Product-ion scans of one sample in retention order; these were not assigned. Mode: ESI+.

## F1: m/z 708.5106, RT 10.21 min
[383.1406, 2]
[439.2028, 17]
[440.2051, 4]
[495.2651, 87]
[496.2689, 26]
[497.2704, 4]
[551.3286, 100]
[552.3319, 32]
[553.3353, 7]
[607.3914, 90]
[608.3959, 35]
[609.3983, 9]
[663.4545, 52]
[664.4577, 23]
[665.4625, 5]
[666.4698, 1]

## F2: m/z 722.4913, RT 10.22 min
[383.1353, 1]
[439.2016, 11]
[440.2087, 2]
[495.2643, 50]
[496.2689, 14]
[497.2739, 3]
[551.3262, 51]
[552.3296, 19]
[553.3375, 3]
[607.3895, 38]
[608.3934, 18]
[609.3976, 4]
[663.4533, 18]
[664.4559, 9]
[665.4603, 2]
[685.4343, 100]
[686.4391, 7]
[703.4476, 1]

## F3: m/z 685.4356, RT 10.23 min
[685.4351, 100]

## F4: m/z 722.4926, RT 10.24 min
[383.1394, 2]
[439.2032, 9]
[440.2039, 3]
[495.2649, 48]
[496.2689, 16]
[497.2734, 3]
[551.3282, 51]
[552.3308, 17]
[553.3388, 4]
[607.3912, 41]
[608.3948, 16]
[609.3994, 3]
[663.4519, 18]
[664.4579, 8]
[665.4564, 2]
[685.4357, 100]
[686.4360, 6]
[703.4493, 1]

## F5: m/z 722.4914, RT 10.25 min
[383.1386, 1]
[439.2017, 5]
[440.2004, 2]
[495.2646, 33]
[496.2682, 10]
[497.2719, 2]
[551.3279, 29]
[552.3326, 11]
[553.3381, 2]
[607.3916, 21]
[608.3963, 9]
[609.4049, 2]
[663.4550, 10]
[664.4577, 5]
[665.4630, 1]
[685.4362, 100]
[686.4390, 7]
[703.4453, 1]

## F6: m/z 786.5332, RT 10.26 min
[122.0766, 1]
[122.1002, 5]
[123.0976, 11]
[124.0904, 100]
[125.0858, 17]
[184.0742, 11]
[439.2012, 3]
[440.2022, 1]
[495.2673, 18]
[496.2642, 6]
[551.3299, 16]
[552.3298, 8]
[607.3034, 1]
[607.3910, 12]
[608.3961, 6]
[609.4082, 1]
[663.4572, 7]
[664.4597, 3]
[666.4606, 1]

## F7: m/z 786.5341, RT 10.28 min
[122.0917, 1]
[123.0945, 7]
[124.0498, 2]
[124.0915, 100]
[125.0868, 18]
[184.0745, 19]
[185.0781, 3]
[319.2110, 1]
[319.2606, 1]
[439.1902, 2]
[495.2596, 6]
[496.2621, 5]
[512.3701, 1]
[551.3245, 9]
[552.3323, 5]
[607.3904, 6]
[608.3848, 3]
[663.4493, 6]
[664.4548, 3]
[665.4606, 2]
[720.6509, 3]
[721.6606, 2]

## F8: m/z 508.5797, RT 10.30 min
[120.9663, 1]
[199.0248, 1]
[238.1822, 1]
[254.2835, 1]
[256.3035, 1]
[268.2994, 1]
[279.1580, 1]
[284.3344, 3]
[285.3387, 1]
[299.3310, 1]
[329.1605, 1]
[338.3764, 4]
[340.3966, 1]
[356.3439, 2]
[356.3871, 36]
[357.3886, 7]
[358.4008, 1]
[493.7951, 1]
[506.5406, 2]
[508.5787, 100]

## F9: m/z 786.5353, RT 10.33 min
[107.0927, 3]
[124.0909, 100]
[124.9399, 3]
[125.0877, 11]
[184.0738, 35]
[193.1269, 3]
[207.0617, 3]
[233.1894, 3]
[277.2225, 5]
[439.1942, 5]
[495.2234, 3]
[495.2619, 9]
[496.2680, 6]
[531.4011, 3]
[551.3220, 7]
[552.3297, 5]
[607.3860, 6]
[608.4002, 8]
[663.4437, 11]
[664.4451, 4]
[720.6531, 8]
[721.6671, 5]

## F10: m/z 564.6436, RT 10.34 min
[133.9783, 1]
[135.1198, 1]
[162.0459, 1]
[282.2726, 1]
[283.2865, 1]
[284.2942, 1]
[284.3352, 1]
[296.3286, 1]
[300.2515, 1]
[310.3084, 2]
[312.3630, 1]
[313.3690, 1]
[324.3220, 1]
[328.3421, 1]
[340.4091, 2]
[446.4432, 1]
[548.5812, 1]
[561.5227, 1]
[562.5186, 1]
[562.5860, 1]
[562.6285, 2]
[564.6417, 100]

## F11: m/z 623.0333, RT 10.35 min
[248.9869, 6]
[269.9469, 7]
[282.2785, 7]
[289.9514, 8]
[300.3242, 38]
[301.3272, 15]
[331.9589, 7]
[351.9586, 15]
[352.9440, 7]
[373.9619, 7]
[393.9751, 12]
[413.9790, 16]
[415.9727, 18]
[455.9871, 23]
[475.9908, 19]
[477.9882, 39]
[540.0021, 81]
[541.0076, 14]
[558.0165, 36]
[620.7057, 100]
[621.4191, 10]
[623.0344, 75]

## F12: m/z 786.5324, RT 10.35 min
[123.0952, 12]
[124.0914, 100]
[124.1174, 3]
[125.0883, 17]
[184.0760, 40]
[185.0863, 3]
[221.1932, 3]
[223.0970, 4]
[355.2288, 3]
[386.1667, 3]
[495.2291, 3]
[495.2780, 9]
[497.2611, 3]
[505.3563, 4]
[551.3507, 6]
[552.3262, 10]
[607.3983, 5]
[608.3876, 10]
[663.4490, 13]
[664.4552, 4]
[720.6581, 8]
[784.4932, 3]

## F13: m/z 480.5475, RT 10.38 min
[98.9890, 3]
[210.2203, 3]
[224.1983, 3]
[226.2648, 3]
[228.2689, 5]
[284.3383, 3]
[285.3391, 3]
[312.3518, 3]
[338.3811, 10]
[420.4195, 7]
[480.5489, 100]

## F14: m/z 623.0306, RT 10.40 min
[282.2772, 11]
[289.9409, 15]
[300.2879, 14]
[300.3252, 57]
[301.3318, 11]
[331.9531, 22]
[349.9632, 9]
[351.9664, 15]
[393.9747, 11]
[413.9710, 22]
[415.9779, 14]
[455.9790, 20]
[457.9722, 9]
[475.9935, 17]
[477.9905, 61]
[540.0060, 100]
[541.0026, 19]
[558.0083, 28]
[560.5129, 9]
[620.7048, 92]
[621.4120, 8]
[623.0319, 85]

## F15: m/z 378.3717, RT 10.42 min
[97.0702, 3]
[121.0954, 4]
[157.0994, 4]
[202.1168, 3]
[205.0896, 4]
[260.8329, 4]
[269.0653, 5]
[378.3752, 100]

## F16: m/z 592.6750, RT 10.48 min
[206.1850, 1]
[234.2239, 3]
[235.2273, 1]
[272.2953, 1]
[284.3306, 2]
[285.3356, 1]
[310.3150, 1]
[338.3357, 1]
[338.3730, 1]
[339.3753, 1]
[340.3926, 2]
[341.4034, 1]
[356.3883, 13]
[357.3922, 3]
[446.1346, 1]
[535.2840, 1]
[536.6022, 1]
[549.3930, 1]
[590.5482, 1]
[590.6600, 5]
[592.6735, 100]

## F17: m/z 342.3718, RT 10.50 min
[100.1194, 1]
[146.9106, 1]
[146.9977, 1]
[164.9289, 2]
[184.2057, 2]
[196.1690, 1]
[198.2090, 1]
[199.2212, 1]
[226.2529, 2]
[240.2665, 2]
[254.2853, 20]
[255.2892, 4]
[256.2959, 2]
[259.2160, 1]
[272.2961, 13]
[282.3163, 5]
[296.1582, 1]
[299.2805, 2]
[299.3558, 1]
[310.3475, 5]
[340.3921, 100]

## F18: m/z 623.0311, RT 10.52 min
[95.0914, 6]
[191.9588, 6]
[300.3248, 66]
[301.3351, 7]
[331.9583, 12]
[351.9586, 7]
[352.0197, 6]
[393.9672, 20]
[413.9724, 17]
[415.9714, 6]
[455.9839, 22]
[475.9993, 23]
[477.9843, 26]
[540.0060, 77]
[541.0065, 6]
[558.0135, 37]
[560.0126, 8]
[619.4402, 6]
[620.6380, 6]
[620.7047, 100]
[621.4166, 5]
[623.0308, 67]

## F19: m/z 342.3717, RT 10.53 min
[101.1186, 1]
[128.1562, 1]
[170.1929, 1]
[227.2584, 2]
[240.2664, 1]
[254.2856, 18]
[255.2845, 2]
[256.2997, 2]
[272.2927, 9]
[273.2965, 4]
[282.3172, 2]
[283.3229, 1]
[296.3253, 1]
[297.3249, 1]
[310.3420, 1]
[311.3412, 1]
[340.3917, 100]

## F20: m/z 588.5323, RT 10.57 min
[165.0147, 10]
[211.9787, 9]
[222.0363, 9]
[282.3149, 13]
[284.1678, 9]
[378.9602, 8]
[421.2240, 8]
[496.9902, 9]
[549.4025, 9]
[586.5208, 10]
[588.5303, 100]

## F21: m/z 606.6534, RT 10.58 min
[125.1409, 8]
[177.1344, 6]
[211.1170, 6]
[267.2686, 9]
[268.2886, 7]
[282.3100, 11]
[293.2048, 6]
[295.1682, 6]
[296.3308, 15]
[297.3309, 9]
[299.1853, 6]
[310.3176, 6]
[323.3289, 7]
[325.3346, 8]
[326.3832, 9]
[328.3541, 10]
[340.3890, 7]
[350.3864, 6]
[352.3943, 21]
[604.6284, 7]
[604.6736, 15]
[606.6538, 100]

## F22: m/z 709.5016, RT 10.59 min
[95.0902, 4]
[283.2615, 4]
[301.1516, 4]
[301.3262, 8]
[359.2568, 4]
[361.2616, 6]
[439.2043, 14]
[495.2628, 62]
[496.2708, 21]
[551.2675, 6]
[551.3284, 49]
[552.2477, 4]
[552.3261, 26]
[553.3375, 7]
[607.3901, 32]
[608.3994, 23]
[641.5079, 100]
[642.5118, 51]
[643.5222, 10]
[663.4545, 26]
[664.4479, 11]
[707.4981, 4]

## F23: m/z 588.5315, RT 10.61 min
[180.0798, 17]
[235.1291, 10]
[284.2853, 11]
[319.2235, 11]
[334.3412, 10]
[340.4048, 29]
[561.5614, 13]
[588.5326, 100]

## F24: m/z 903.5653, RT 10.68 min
[459.2138, 8]
[460.2292, 23]
[461.2305, 18]
[492.2503, 29]
[493.2577, 10]
[505.2165, 11]
[519.2430, 38]
[520.2412, 100]
[521.2511, 25]
[533.2686, 8]
[547.2645, 9]
[548.2722, 19]
[575.2682, 15]
[593.2781, 15]
[606.2806, 63]
[607.2914, 41]
[634.2766, 7]
[635.2849, 16]
[885.5533, 8]
[886.5627, 20]
[887.5715, 9]
[903.5652, 86]

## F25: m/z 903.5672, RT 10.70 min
[459.2166, 16]
[460.2234, 27]
[492.2501, 34]
[493.2557, 10]
[505.2169, 18]
[519.2330, 26]
[520.2430, 100]
[521.2542, 50]
[522.2488, 9]
[548.2767, 12]
[575.2589, 16]
[593.2692, 16]
[595.2839, 8]
[606.2843, 97]
[607.2900, 32]
[635.2877, 12]
[636.2881, 10]
[703.3375, 10]
[885.5533, 13]
[886.5551, 29]
[887.5618, 20]
[903.5723, 91]

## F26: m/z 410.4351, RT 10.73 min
[96.0261, 4]
[100.1159, 3]
[111.1201, 5]
[112.1094, 4]
[116.1104, 5]
[151.0586, 3]
[183.1198, 3]
[243.1276, 4]
[282.3215, 4]
[284.3311, 6]
[300.3259, 8]
[334.3500, 3]
[340.3483, 5]
[353.3955, 5]
[354.3665, 5]
[355.3856, 3]
[356.3808, 8]
[392.4330, 10]
[394.3918, 3]
[394.4389, 29]
[395.4444, 5]
[410.4331, 100]

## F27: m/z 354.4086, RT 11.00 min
[282.3137, 3]
[283.3239, 1]
[300.3251, 34]
[301.3285, 3]
[310.3465, 2]
[354.4081, 100]

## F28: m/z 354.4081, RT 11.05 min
[226.2541, 1]
[282.3146, 3]
[300.3257, 30]
[301.3288, 2]
[310.3433, 1]
[352.3907, 1]
[354.4084, 100]

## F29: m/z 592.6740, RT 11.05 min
[207.2155, 1]
[272.2957, 1]
[282.2760, 1]
[284.3416, 1]
[324.3623, 1]
[338.3760, 1]
[340.3975, 2]
[356.3859, 11]
[357.3869, 2]
[590.6629, 6]
[592.6738, 100]

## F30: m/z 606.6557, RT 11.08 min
[167.0533, 5]
[198.2268, 7]
[225.0420, 6]
[241.0019, 5]
[256.2669, 5]
[267.2704, 10]
[272.1183, 6]
[284.3358, 5]
[292.2956, 6]
[296.3302, 15]
[321.1679, 5]
[324.3291, 5]
[328.3603, 8]
[352.3880, 13]
[356.4066, 5]
[370.9827, 5]
[518.9392, 6]
[590.6619, 10]
[603.4406, 5]
[604.4088, 6]
[604.6688, 5]
[606.6561, 100]

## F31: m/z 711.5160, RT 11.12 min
[108.0626, 5]
[123.0867, 8]
[132.1438, 6]
[135.1164, 4]
[219.1054, 6]
[237.1221, 4]
[297.2575, 5]
[325.1749, 5]
[387.2056, 6]
[439.1948, 6]
[495.2559, 19]
[496.2573, 14]
[551.3246, 18]
[552.3300, 11]
[607.3936, 8]
[608.3945, 11]
[643.5189, 100]
[644.5292, 19]
[645.5755, 4]
[663.4474, 11]
[665.4541, 6]
[674.7357, 4]

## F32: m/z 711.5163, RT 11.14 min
[124.1121, 4]
[161.0942, 5]
[203.0598, 4]
[219.1641, 4]
[361.2703, 5]
[368.1164, 5]
[425.2395, 4]
[433.2994, 4]
[439.1979, 5]
[495.2674, 18]
[551.3246, 19]
[552.3183, 12]
[607.3829, 15]
[608.4006, 7]
[609.4047, 6]
[643.5246, 100]
[644.4399, 4]
[644.5343, 30]
[645.5364, 8]
[663.4590, 5]
[664.4640, 10]
[665.4507, 4]

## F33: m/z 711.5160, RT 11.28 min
[163.1203, 2]
[166.1686, 2]
[221.1093, 2]
[305.2493, 5]
[339.2899, 11]
[361.2656, 4]
[427.0251, 2]
[440.2223, 2]
[495.2711, 7]
[496.2644, 5]
[551.3384, 3]
[552.3336, 6]
[572.3523, 2]
[604.4466, 2]
[607.3896, 6]
[609.3956, 2]
[643.5259, 100]
[644.4437, 2]
[644.5329, 44]
[645.4787, 2]
[645.5421, 14]
[663.4701, 3]

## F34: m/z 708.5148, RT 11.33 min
[171.0863, 7]
[327.3392, 6]
[361.2621, 7]
[366.2255, 6]
[393.3131, 6]
[405.1719, 8]
[407.1424, 7]
[412.1732, 6]
[418.9939, 7]
[495.2272, 6]
[495.2739, 43]
[496.2870, 6]
[551.3266, 31]
[552.3256, 11]
[607.4021, 18]
[641.4368, 7]
[643.5299, 100]
[644.5400, 15]
[663.4564, 21]
[665.4543, 7]
[705.8068, 5]

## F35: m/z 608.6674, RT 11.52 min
[97.1068, 8]
[267.2696, 6]
[281.2938, 9]
[282.2800, 30]
[284.3264, 11]
[286.3252, 6]
[296.3376, 8]
[299.3042, 11]
[310.3090, 25]
[311.3105, 9]
[315.1136, 6]
[323.3264, 13]
[324.3399, 9]
[327.3358, 14]
[328.3503, 6]
[352.3554, 6]
[352.3918, 27]
[356.3911, 10]
[565.5693, 6]
[605.6645, 6]
[606.6512, 100]
[608.6654, 87]

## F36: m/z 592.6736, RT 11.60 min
[208.2065, 1]
[270.3140, 1]
[272.2969, 1]
[284.3321, 2]
[310.3175, 1]
[340.3876, 3]
[341.3994, 1]
[356.3878, 13]
[357.3880, 2]
[589.5413, 1]
[590.6569, 4]
[592.6732, 100]

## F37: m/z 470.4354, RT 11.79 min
[109.0309, 8]
[111.1250, 6]
[129.1442, 6]
[133.9794, 5]
[151.0101, 5]
[179.0729, 6]
[204.0554, 7]
[305.2007, 5]
[339.9705, 6]
[356.3867, 6]
[470.4344, 100]

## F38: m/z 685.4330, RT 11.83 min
[124.0907, 5]
[183.0805, 6]
[193.0722, 6]
[203.1407, 6]
[225.0703, 6]
[275.1247, 5]
[306.0767, 6]
[478.9800, 7]
[547.8684, 6]
[683.5556, 7]
[685.4325, 100]

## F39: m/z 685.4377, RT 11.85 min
[135.9718, 5]
[205.0851, 5]
[225.1554, 5]
[270.0743, 5]
[333.1970, 5]
[447.3339, 5]
[602.0112, 5]
[625.5493, 5]
[683.2925, 5]
[683.4295, 5]
[683.6317, 5]
[685.4354, 100]

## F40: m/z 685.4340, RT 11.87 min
[151.0772, 6]
[282.3144, 7]
[311.2018, 5]
[421.2606, 5]
[685.4335, 100]

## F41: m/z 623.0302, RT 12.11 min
[269.9478, 7]
[282.2727, 9]
[282.3134, 12]
[289.9480, 8]
[291.9354, 10]
[300.2852, 7]
[300.3252, 28]
[329.9568, 9]
[331.9553, 12]
[351.9607, 8]
[393.9664, 21]
[413.9777, 8]
[415.9718, 16]
[455.9901, 25]
[475.9938, 17]
[477.9886, 46]
[540.0056, 100]
[541.0043, 12]
[558.0199, 35]
[620.7031, 85]
[621.4139, 9]
[623.0301, 97]

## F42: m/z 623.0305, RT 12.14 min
[247.9350, 5]
[287.9475, 5]
[289.9445, 7]
[300.3273, 14]
[331.9521, 14]
[333.9480, 6]
[351.9599, 12]
[391.9695, 5]
[393.9695, 24]
[413.9726, 14]
[415.9742, 17]
[455.9871, 26]
[475.9964, 19]
[477.9884, 43]
[478.9875, 6]
[495.9963, 5]
[540.0076, 100]
[541.0142, 15]
[558.0156, 25]
[620.7033, 37]
[621.4236, 5]
[623.0334, 86]

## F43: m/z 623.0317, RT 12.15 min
[289.9409, 9]
[290.9308, 4]
[291.9340, 9]
[300.3287, 8]
[331.9525, 15]
[333.9484, 4]
[351.9667, 6]
[353.9524, 5]
[371.9705, 4]
[391.9748, 7]
[393.9690, 21]
[413.9796, 16]
[415.9705, 15]
[455.9868, 12]
[457.9785, 5]
[475.9930, 23]
[477.9882, 36]
[540.0039, 100]
[541.0038, 14]
[558.0175, 29]
[620.7032, 20]
[623.0328, 93]

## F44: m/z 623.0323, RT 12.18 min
[125.9964, 6]
[204.9731, 7]
[287.9460, 8]
[289.9432, 8]
[291.9396, 6]
[300.3213, 5]
[331.9543, 15]
[351.9581, 6]
[353.9521, 6]
[393.9684, 22]
[413.9737, 18]
[415.9672, 12]
[455.9812, 23]
[456.9938, 7]
[475.9910, 26]
[477.9889, 49]
[478.9863, 9]
[540.0037, 100]
[541.0039, 13]
[558.0137, 37]
[620.7057, 14]
[623.0287, 88]

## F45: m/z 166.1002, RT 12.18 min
[95.0676, 7]
[107.0649, 8]
[123.0983, 6]
[124.0901, 100]
[125.0850, 28]
[125.1111, 10]
[126.0819, 7]
[148.0852, 11]
[149.0574, 6]
[149.0799, 6]
[150.0953, 4]
[164.1137, 6]

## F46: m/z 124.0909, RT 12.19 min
[95.0940, 9]
[106.0679, 5]
[107.0652, 8]
[108.0619, 5]
[122.0987, 16]
[124.0928, 100]

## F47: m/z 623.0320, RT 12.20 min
[125.9936, 6]
[200.9510, 5]
[216.9254, 6]
[226.9513, 9]
[289.9490, 7]
[291.9354, 9]
[331.9533, 16]
[351.9680, 9]
[353.9538, 9]
[393.9680, 28]
[413.9802, 13]
[415.9700, 18]
[416.9628, 6]
[455.9844, 28]
[457.9911, 6]
[475.9948, 27]
[477.9890, 38]
[540.0054, 100]
[541.0093, 11]
[558.0182, 36]
[620.7118, 10]
[623.0307, 88]

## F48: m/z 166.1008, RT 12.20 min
[106.0324, 2]
[107.0663, 8]
[109.0760, 4]
[109.1083, 4]
[110.0742, 2]
[110.0996, 2]
[111.0926, 2]
[120.0829, 4]
[121.0814, 3]
[123.0725, 3]
[123.0966, 2]
[124.0910, 100]
[125.0749, 5]
[125.0919, 11]
[126.0929, 2]
[146.0866, 2]
[148.0901, 12]
[149.0687, 2]
[149.0893, 4]
[151.0677, 2]
[158.0742, 2]
[164.1220, 2]

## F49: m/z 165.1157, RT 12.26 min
[106.0441, 7]
[107.0672, 83]
[124.0913, 100]
[125.0865, 19]
[126.0650, 7]
[136.0920, 6]
[147.0729, 7]
[148.0920, 9]
[163.0968, 25]

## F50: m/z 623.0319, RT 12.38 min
[287.9456, 5]
[289.9439, 8]
[290.9256, 4]
[331.9533, 10]
[333.9514, 4]
[351.9573, 10]
[352.9444, 4]
[373.9622, 5]
[393.9700, 22]
[413.9762, 12]
[415.9727, 13]
[455.9857, 18]
[457.9824, 8]
[475.9917, 21]
[477.9897, 34]
[478.9897, 4]
[540.0059, 93]
[541.0068, 13]
[558.0137, 33]
[559.0182, 4]
[623.0309, 100]

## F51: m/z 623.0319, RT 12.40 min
[287.9479, 6]
[289.9429, 7]
[309.9518, 4]
[331.9528, 10]
[351.9586, 7]
[353.9558, 4]
[371.9702, 4]
[373.9616, 5]
[391.9741, 4]
[393.9709, 20]
[395.9654, 4]
[413.9746, 14]
[415.9716, 13]
[455.9871, 21]
[457.9838, 6]
[475.9924, 22]
[477.9872, 36]
[478.9890, 5]
[540.0049, 100]
[541.0109, 11]
[558.0145, 33]
[623.0306, 96]

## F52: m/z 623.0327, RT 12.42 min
[125.9952, 4]
[267.9404, 4]
[289.9444, 7]
[291.9386, 4]
[331.9522, 13]
[351.9589, 9]
[353.9565, 5]
[373.9629, 4]
[393.9697, 22]
[395.9654, 4]
[413.9752, 15]
[415.9693, 15]
[416.9581, 4]
[455.9856, 18]
[457.9801, 7]
[475.9930, 21]
[477.9880, 41]
[478.9884, 5]
[540.0049, 99]
[541.0071, 11]
[558.0145, 38]
[623.0310, 100]

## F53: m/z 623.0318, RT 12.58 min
[269.9361, 4]
[289.9421, 6]
[291.9359, 3]
[329.9568, 4]
[331.9531, 12]
[333.9473, 4]
[351.9586, 9]
[353.9542, 5]
[373.9626, 4]
[393.9703, 20]
[395.9665, 4]
[413.9759, 13]
[415.9718, 13]
[455.9858, 20]
[457.9821, 7]
[475.9920, 21]
[477.9877, 38]
[478.9871, 5]
[540.0046, 100]
[541.0098, 10]
[558.0159, 36]
[623.0310, 91]

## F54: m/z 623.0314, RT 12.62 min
[269.9391, 4]
[289.9428, 6]
[290.9293, 4]
[291.9398, 4]
[331.9534, 12]
[333.9495, 5]
[351.9610, 8]
[353.9577, 4]
[373.9651, 4]
[393.9705, 23]
[395.9640, 4]
[413.9768, 16]
[415.9728, 14]
[455.9881, 19]
[457.9840, 6]
[475.9941, 24]
[477.9905, 36]
[540.0065, 100]
[541.0092, 12]
[558.0177, 32]
[559.0200, 4]
[623.0328, 89]

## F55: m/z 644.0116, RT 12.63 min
[123.0653, 7]
[202.8956, 10]
[238.9151, 6]
[250.9410, 10]
[272.1149, 6]
[284.9189, 9]
[417.8177, 8]
[442.2534, 7]
[449.8419, 6]
[456.0081, 9]
[489.8938, 6]
[496.6598, 8]
[500.0035, 7]
[504.3831, 6]
[510.3556, 6]
[524.2845, 6]
[542.3240, 9]
[546.3405, 8]
[602.0184, 38]
[617.9581, 6]
[622.0155, 7]
[644.0128, 100]

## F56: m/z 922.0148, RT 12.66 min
[181.0179, 4]
[190.1357, 4]
[266.9182, 6]
[284.9207, 5]
[444.8373, 7]
[510.8495, 4]
[558.0285, 4]
[603.0291, 4]
[622.0235, 12]
[623.0246, 7]
[652.3043, 4]
[695.9634, 4]
[706.0175, 5]
[722.4182, 4]
[739.2574, 4]
[741.7632, 5]
[750.3508, 5]
[778.3490, 5]
[814.6590, 5]
[860.0865, 5]
[866.9849, 4]
[922.0139, 100]

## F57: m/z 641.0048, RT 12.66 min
[248.9013, 7]
[289.9923, 7]
[296.9134, 7]
[312.9805, 9]
[318.0732, 7]
[331.9438, 9]
[354.9108, 7]
[523.9461, 9]
[530.5393, 9]
[533.8496, 9]
[540.0129, 14]
[547.7435, 8]
[556.2724, 7]
[588.1942, 7]
[601.1534, 7]
[602.0240, 100]
[603.0370, 20]
[604.0287, 8]
[619.9767, 9]
[622.0404, 25]
[637.9835, 10]
[640.9965, 23]

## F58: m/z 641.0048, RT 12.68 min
[217.8854, 5]
[238.9087, 6]
[250.9306, 8]
[356.8986, 6]
[402.8189, 8]
[415.9523, 5]
[494.8232, 5]
[506.8351, 6]
[521.7297, 5]
[522.0157, 6]
[539.8954, 5]
[554.3356, 5]
[564.6510, 6]
[571.7708, 5]
[582.0222, 9]
[601.8470, 5]
[602.0249, 100]
[603.0296, 6]
[609.6480, 6]
[622.0333, 7]
[623.0188, 5]
[641.0043, 14]

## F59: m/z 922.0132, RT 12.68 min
[180.1464, 4]
[214.9281, 4]
[242.9162, 4]
[245.8677, 4]
[250.9405, 7]
[266.9143, 7]
[430.8676, 4]
[534.7762, 4]
[548.1997, 4]
[574.1370, 4]
[622.0312, 14]
[633.8997, 4]
[642.8599, 4]
[677.9993, 5]
[698.0010, 4]
[699.1102, 4]
[703.6271, 5]
[705.9853, 5]
[787.8341, 4]
[789.9991, 4]
[898.6217, 4]
[922.0142, 100]

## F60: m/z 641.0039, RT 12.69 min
[152.8951, 7]
[168.0062, 7]
[273.9573, 7]
[324.8204, 7]
[416.9524, 7]
[435.8500, 6]
[464.7197, 7]
[477.9949, 11]
[488.6806, 7]
[506.6800, 6]
[517.9996, 8]
[518.9966, 7]
[527.7597, 7]
[540.0081, 8]
[541.9944, 6]
[562.0192, 12]
[602.0238, 100]
[603.0316, 38]
[604.0283, 9]
[618.2262, 6]
[622.0173, 13]
[637.9726, 9]

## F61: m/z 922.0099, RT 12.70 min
[250.9371, 4]
[301.1397, 4]
[394.8770, 5]
[460.7582, 4]
[476.3020, 5]
[540.0187, 4]
[620.6031, 5]
[622.0385, 14]
[623.0152, 6]
[639.2717, 7]
[673.9775, 8]
[677.9796, 4]
[679.9890, 4]
[732.5349, 4]
[747.9321, 5]
[792.7886, 4]
[797.8793, 4]
[804.4467, 4]
[818.8400, 4]
[840.6639, 5]
[876.3007, 5]
[922.0115, 100]

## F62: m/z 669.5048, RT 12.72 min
[125.9930, 5]
[193.9954, 5]
[210.9665, 4]
[266.9069, 6]
[371.1471, 5]
[394.9403, 4]
[533.4652, 5]
[539.8275, 7]
[539.9985, 8]
[544.9640, 6]
[554.1293, 5]
[558.0320, 8]
[564.3430, 5]
[601.9503, 5]
[602.0248, 29]
[603.0234, 10]
[607.5250, 5]
[621.9486, 6]
[622.0316, 100]
[623.0356, 37]
[624.0316, 6]
[657.9852, 7]

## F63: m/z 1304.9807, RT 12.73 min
[138.1037, 6]
[321.9989, 5]
[337.1563, 5]
[577.7510, 5]
[622.0294, 46]
[681.9575, 5]
[683.9601, 7]
[701.8666, 10]
[701.9664, 100]
[702.9708, 19]
[703.9619, 27]
[704.9656, 11]
[705.9874, 6]
[711.9464, 5]
[739.9512, 6]
[809.6160, 5]
[811.6566, 5]
[851.9276, 5]
[916.1486, 4]
[1055.5657, 5]
[1091.7135, 4]
[1304.9768, 30]

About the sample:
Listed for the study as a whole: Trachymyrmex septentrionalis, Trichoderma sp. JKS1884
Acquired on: maXis
Time: day 0
Extract: dichloromethane:methanol 2:1
Treatment: Trichoderma sp. JKS1884
Material: ants
Project: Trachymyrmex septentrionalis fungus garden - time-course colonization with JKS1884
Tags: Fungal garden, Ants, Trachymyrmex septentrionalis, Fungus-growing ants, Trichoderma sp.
